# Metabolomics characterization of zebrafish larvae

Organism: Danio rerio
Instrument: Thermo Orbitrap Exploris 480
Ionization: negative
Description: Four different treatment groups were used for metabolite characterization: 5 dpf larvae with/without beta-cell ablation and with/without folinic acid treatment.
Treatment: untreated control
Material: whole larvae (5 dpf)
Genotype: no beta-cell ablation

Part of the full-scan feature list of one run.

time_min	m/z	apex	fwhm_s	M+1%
7.04	176.093	1.3e6	5	9
7.05	135.030	1.4e6	6	-
7.07	210.077	7.6e6	7	11
7.07	179.056	2.8e6	12	-
7.07	297.146	1.4e6	3	15
7.07	415.105	1.2e6	5	15
7.09	400.136	1.5e6	9	20
7.11	245.043	1.0e6	4	-
7.12	180.067	1.2e8	5	10
7.12	203.056	1.1e8	11	9
7.12	418.584	4.3e6	5	7
7.12	171.030	2.9e6	11	7
7.12	418.082	2.1e6	4	8
7.12	361.140	1.4e6	4	20
7.12	163.040	9.6e5	5	8
7.12	237.091	8.7e5	8	-
7.12	185.046	8.0e5	9	-
7.13	321.087	1.9e6	3	11
7.13	188.056	9.8e5	4	-
7.14	135.030	1.9e6	9	7
7.14	101.024	1.4e6	2	-
7.15	124.007	2.1e7	5	2
7.15	249.022	2.7e6	5	5
7.15	122.086	2.4e6	3	-
7.15	207.015	1.1e6	7	-
7.16	396.575	4.9e6	5	7
7.16	396.074	2.4e6	5	9
7.16	101.024	1.2e6	3	-
7.18	114.020	1.3e6	5	-
7.18	130.051	1.0e6	4	-
7.19	174.041	1.5e8	4	6
7.19	116.072	7.3e6	5	5
7.19	152.047	6.7e6	5	-
7.19	134.036	8.0e5	5	-
7.20	85.004	1.4e6	7	-
7.20	300.062	1.1e6	4	-
7.20	261.073	8.1e5	3	-
7.21	300.106	9.1e5	3	-
7.22	175.047	3.1e6	3	4
7.22	132.041	1.8e6	5	4
7.22	363.118	1.2e6	4	-
7.23	350.073	1.9e6	3	-
7.23	303.083	8.8e5	4	11
7.24	221.030	3.0e6	4	8
7.24	346.056	3.0e6	4	10
7.24	361.074	2.3e6	4	-
7.24	302.122	9.4e5	4	-
7.24	259.130	9.3e5	4	14
7.25	133.014	6.6e6	7	5
7.25	251.967	3.1e6	4	-
7.25	78.959	2.4e6	4	-
7.25	114.056	2.1e6	5	5
7.25	137.028	1.6e6	7	-
7.25	313.995	9.4e5	3	-
7.27	345.009	1.7e7	3	-
7.27	606.074	8.9e6	3	19
7.27	78.959	3.0e6	3	-
7.27	171.006	2.9e6	4	6
7.27	394.132	2.5e6	5	-
7.27	518.017	1.6e6	3	-
7.27	174.016	1.5e6	4	-
7.27	626.122	1.3e6	4	-
7.27	306.022	1.2e6	4	6
7.27	302.534	1.1e6	4	22
7.28	172.001	2.5e7	4	-
7.28	342.993	1.8e6	3	-
7.28	344.005	1.3e6	3	-
7.28	245.114	1.1e6	7	11
7.28	170.997	1.0e6	4	-
7.28	329.990	1.0e6	3	-
7.28	452.223	8.1e5	3	-
7.29	334.053	3.8e6	5	-
7.29	492.109	1.8e6	3	-
7.29	156.982	1.4e6	5	-
7.29	361.004	9.1e5	4	-
7.30	169.985	3.2e6	5	-
7.30	112.937	1.7e6	4	-
7.30	383.037	9.5e5	4	-
7.30	166.975	9.3e5	5	-
7.30	288.120	8.7e5	7	22
7.31	269.978	4.0e6	4	-
7.32	319.101	4.7e7	5	1
7.32	318.097	7.9e6	5	-
7.32	187.996	5.7e6	5	-
7.32	317.094	1.5e6	5	-
7.32	530.137	1.3e6	4	-
7.32	187.092	9.1e5	5	-
7.33	152.060	5.7e7	5	-
7.33	210.028	5.1e7	6	5
7.33	146.046	3.9e7	4	6
7.33	308.005	1.6e7	5	4
7.33	277.033	1.2e7	7	-
7.33	405.983	9.7e6	6	5
7.33	250.037	9.0e6	5	-
7.33	283.053	8.7e6	7	-
7.33	244.023	8.1e6	4	5
7.33	306.077	7.6e6	5	13
7.33	421.064	5.2e6	5	9
7.33	151.056	5.2e6	5	-
7.33	417.079	4.4e6	3	-
7.33	519.041	3.9e6	5	9
7.33	192.018	3.8e6	5	-
7.33	128.035	3.7e6	5	6
7.33	134.049	3.7e6	5	-
7.33	229.012	3.0e6	4	-
7.33	565.047	2.9e6	7	22
7.33	234.029	2.4e6	4	-
7.33	503.959	2.0e6	5	-
7.33	617.018	1.7e6	4	-
7.33	102.056	1.6e6	5	-
7.33	107.066	1.6e6	5	-
7.33	267.072	1.2e6	5	-
7.33	269.968	1.0e6	4	-
7.33	418.040	9.1e5	3	-
7.33	249.033	8.0e5	4	-
7.33	184.986	7.9e5	5	-
7.33	150.053	7.7e5	4	-
7.34	240.051	2.4e6	6	-
7.34	158.925	8.2e5	9	-
7.36	225.062	7.7e5	7	-
7.37	78.959	1.1e7	7	-
7.37	179.056	5.9e6	8	-
7.37	228.082	2.3e6	7	-
7.37	92.034	7.7e5	5	-
7.37	98.974	7.6e5	6	-
7.38	320.062	3.2e7	6	13
7.38	185.076	4.1e6	7	-
7.38	222.062	2.9e6	7	-
7.38	611.147	1.8e6	4	-
7.38	582.092	1.6e6	7	-
7.38	512.168	1.5e6	4	-
7.38	89.024	1.2e6	9	-
7.38	307.996	1.1e6	6	-
7.38	278.036	8.9e5	7	32
7.38	441.041	8.3e5	11	-
7.39	302.135	1.9e8	5	0
7.39	301.131	3.5e7	5	-
7.39	284.125	1.9e7	5	-
7.39	300.128	8.1e6	5	-
7.39	513.171	6.9e6	3	5
7.39	418.028	5.8e6	5	14
7.39	198.106	3.6e6	5	-
7.39	283.121	3.5e6	5	-
7.39	98.956	1.8e6	4	-
7.39	299.125	1.7e6	5	-
7.39	239.131	1.7e6	5	-
7.40	400.113	4.2e7	5	1
7.40	399.110	7.6e6	5	-
7.40	398.106	1.6e6	5	-
7.40	285.963	1.1e6	7	-
7.40	605.277	9.9e5	3	-
7.40	498.089	8.5e5	5	-
7.40	669.707	7.8e5	4	-
7.41	96.960	3.8e7	6	-
7.41	194.938	1.3e7	5	-
7.41	620.719	5.0e6	4	6
7.41	620.217	3.7e6	4	-
7.41	619.716	2.1e6	4	-
7.41	555.621	1.5e6	4	-
7.41	619.214	8.7e5	4	-
7.41	555.120	8.1e5	4	-
7.41	282.118	7.7e5	5	-
7.42	96.970	1.2e8	9	0
7.42	194.946	7.1e7	9	0
7.42	176.936	3.4e7	9	-
7.42	78.959	1.1e7	5	-
7.42	292.924	9.8e6	8	-
7.42	426.022	8.4e6	12	12
7.42	132.030	6.9e6	4	4
7.42	414.019	2.3e6	3	-
7.42	402.995	1.1e6	3	-
7.42	230.007	1.1e6	4	-
7.42	334.066	1.0e6	3	-
7.42	160.062	9.3e5	4	-
7.42	579.027	8.7e5	4	-
7.42	196.933	8.7e5	5	-
7.42	231.099	8.6e5	3	-
7.43	267.058	1.0e7	4	-
7.43	345.009	5.7e6	5	-
7.43	365.036	2.3e6	3	-
7.43	289.033	1.9e6	4	-
7.43	255.126	1.4e6	4	-
7.43	788.128	1.4e6	3	-
7.43	88.988	1.3e6	3	-
7.43	760.079	1.2e6	3	20
7.43	334.112	1.2e6	3	-
7.43	662.101	9.7e5	5	28
7.43	493.010	9.6e5	4	-
7.43	412.870	8.9e5	3	15
7.43	266.055	8.1e5	3	-
7.45	254.913	1.5e6	5	-
7.45	690.152	9.9e5	5	-
7.45	361.452	9.9e5	4	31
7.46	312.464	5.5e6	5	25
7.47	505.988	2.9e7	6	13
7.47	259.022	1.0e7	5	6
7.47	284.978	6.5e6	5	24
7.47	174.947	4.3e6	6	-
7.47	263.475	2.9e6	5	20
7.47	357.000	2.0e6	5	-
7.47	252.491	1.5e6	6	-
7.47	293.486	1.1e6	5	27
7.47	363.020	9.4e5	5	-
7.47	625.934	9.2e5	5	28
7.47	108.013	8.8e5	4	-
7.48	265.043	4.5e6	6	-
7.48	521.007	2.0e6	5	-
7.48	587.979	1.1e6	5	28
7.48	516.973	1.0e6	4	45
7.48	88.040	1.0e6	3	-
7.48	92.047	7.6e5	2	-
7.48	184.010	7.6e5	13	15
7.49	305.069	1.2e7	5	24
7.49	318.093	8.3e6	4	-
7.49	611.144	6.1e6	5	25
7.49	637.194	4.0e6	4	5
7.49	203.067	1.9e6	4	9
7.49	624.169	1.5e6	4	15
7.49	636.191	1.4e6	5	-
7.49	317.090	9.5e5	5	-
7.50	317.592	3.1e6	4	-
7.50	311.581	2.4e6	5	-
7.50	306.066	1.0e6	4	20
7.52	275.125	8.9e5	4	11
7.54	482.961	3.2e6	5	10
7.54	493.984	8.0e5	5	-
7.55	88.040	8.3e6	5	3
7.55	167.092	8.3e6	4	-
7.55	130.062	5.7e6	4	4
7.55	173.093	3.8e6	5	7
7.55	92.048	3.1e6	5	-
7.55	402.995	1.7e6	5	10
7.55	228.039	8.2e5	5	-
7.56	103.040	3.5e6	100	-
7.56	217.003	8.1e5	13	-
7.58	481.977	1.1e6	6	11
7.59	243.099	3.5e6	5	12
7.59	92.048	8.3e5	3	-
7.60	78.959	1.7e6	5	-
7.61	191.020	2.2e7	22	7
7.61	140.012	2.3e6	7	-
7.61	197.040	1.4e6	22	-
7.61	237.989	8.0e5	6	-
7.62	74.025	2.5e6	3	3
7.62	521.983	1.3e6	6	13
7.64	118.051	3.9e6	7	4
7.65	299.101	1.9e6	4	8
7.65	316.117	1.5e6	5	11
7.65	85.004	1.0e6	9	-
7.65	354.072	8.6e5	4	12
7.66	182.111	1.9e6	4	-
7.67	127.051	1.3e6	3	-
7.69	243.039	2.4e6	7	-
7.69	78.959	1.1e6	4	-
7.70	145.062	3.0e7	7	6
7.70	152.073	2.8e6	7	-
7.72	104.035	9.4e5	2	-
7.73	214.049	4.6e6	5	6
7.73	242.080	1.9e6	12	8
7.73	168.043	1.3e6	8	5
7.73	225.065	1.3e6	8	7
7.73	328.128	1.2e6	5	10
7.73	228.064	8.3e5	9	8
7.73	280.036	8.0e5	8	4
7.76	85.004	8.8e5	15	-
7.77	104.035	6.3e6	4	3
7.78	131.046	2.2e6	7	3
7.86	732.305	2.4e6	5	9
7.86	731.803	1.5e6	5	13
7.91	815.839	3.0e6	6	137
7.91	815.338	1.5e6	6	-
7.91	814.836	8.4e5	6	-
7.98	899.876	1.2e6	6	-
8.02	155.002	1.2e6	92	-
8.12	154.062	4.8e6	43	6
8.21	245.097	2.1e6	7	-
8.22	221.060	2.1e6	7	7
8.23	198.106	3.8e6	6	-
8.36	141.017	9.5e5	17	-
8.86	96.970	9.7e5	5	-
9.03	141.017	1.3e6	40	5
9.08	85.004	8.7e5	8	-
9.13	338.929	6.3e6	12	6
9.13	436.906	4.8e6	12	9
9.13	335.930	2.9e6	10	10
9.13	534.883	2.4e6	10	16
9.13	125.960	7.6e5	14	-
9.14	156.991	1.0e8	13	4
9.14	142.975	1.3e7	7	4
9.14	254.968	1.1e7	12	6
9.14	139.976	7.2e6	12	4
9.14	240.952	1.8e6	14	8
9.14	143.970	1.1e6	14	-
9.14	128.960	1.1e6	11	4
9.15	352.945	2.7e7	10	9
9.15	450.922	1.7e7	9	11
9.15	548.899	7.9e6	9	14
9.15	646.876	4.2e6	9	15
9.15	433.907	1.8e6	9	9
9.16	744.853	1.6e6	9	18
9.16	632.860	1.5e6	9	18
9.16	531.884	8.5e5	9	14
9.20	103.040	1.4e6	5	-
9.21	142.975	1.2e7	4	-
9.21	324.914	1.1e6	13	-
9.21	422.891	8.6e5	12	-
9.26	142.975	1.0e7	7	-
9.40	238.994	1.2e6	12	-
9.40	336.971	9.0e5	5	10
9.47	141.017	3.0e7	12	4
9.47	124.002	7.8e6	12	3
9.47	127.001	7.6e6	12	-
9.47	109.986	1.0e6	5	3
9.48	305.023	1.0e7	8	8
9.48	223.020	1.0e7	9	8
9.48	387.026	5.5e6	7	11
9.48	291.008	3.7e6	9	8
9.48	373.010	2.5e6	8	7
9.48	209.004	2.4e6	10	5
9.48	320.997	2.3e6	10	8
9.48	469.029	2.0e6	7	14
9.48	403.000	1.6e6	9	12
9.48	112.986	9.3e5	14	4
9.48	485.003	9.2e5	8	11
9.48	551.032	9.1e5	5	14
9.48	306.981	7.8e5	12	-
9.49	455.014	1.1e6	7	12
9.51	109.986	9.6e5	7	-
10.36	141.017	8.5e5	14	-
10.60	145.963	2.5e6	76	-
10.61	145.098	2.5e6	11	7
10.61	153.112	2.4e6	11	-
10.61	155.002	2.2e6	92	-
10.61	141.017	1.9e6	63	5
10.61	203.056	1.5e6	27	9
10.61	154.062	1.3e6	18	7
10.61	156.991	1.2e6	24	-
10.74	172.958	1.3e6	72	-
10.75	195.051	1.1e6	44	7
10.77	173.104	1.5e6	12	7
11.60	116.929	8.6e5	9	-
11.69	141.017	1.3e6	7	-
11.79	141.017	1.4e6	5	-
11.80	116.929	7.8e5	9	-
11.85	141.017	1.3e6	4	-
11.92	194.906	2.3e6	82	-
11.94	116.929	7.6e5	3	-
11.95	141.017	1.7e6	63	-
12.00	116.929	8.6e5	5	-
12.07	116.929	7.7e5	6	-
12.16	103.040	4.8e6	102	5
12.41	145.963	1.7e6	32	-
12.51	217.003	1.3e6	55	7
12.68	240.871	9.3e5	41	-
12.87	201.026	2.0e6	45	12
12.90	194.906	2.1e6	39	-
12.98	141.017	1.4e6	8	-
13.00	145.963	2.2e6	31	-
13.51	145.963	2.9e6	208	-
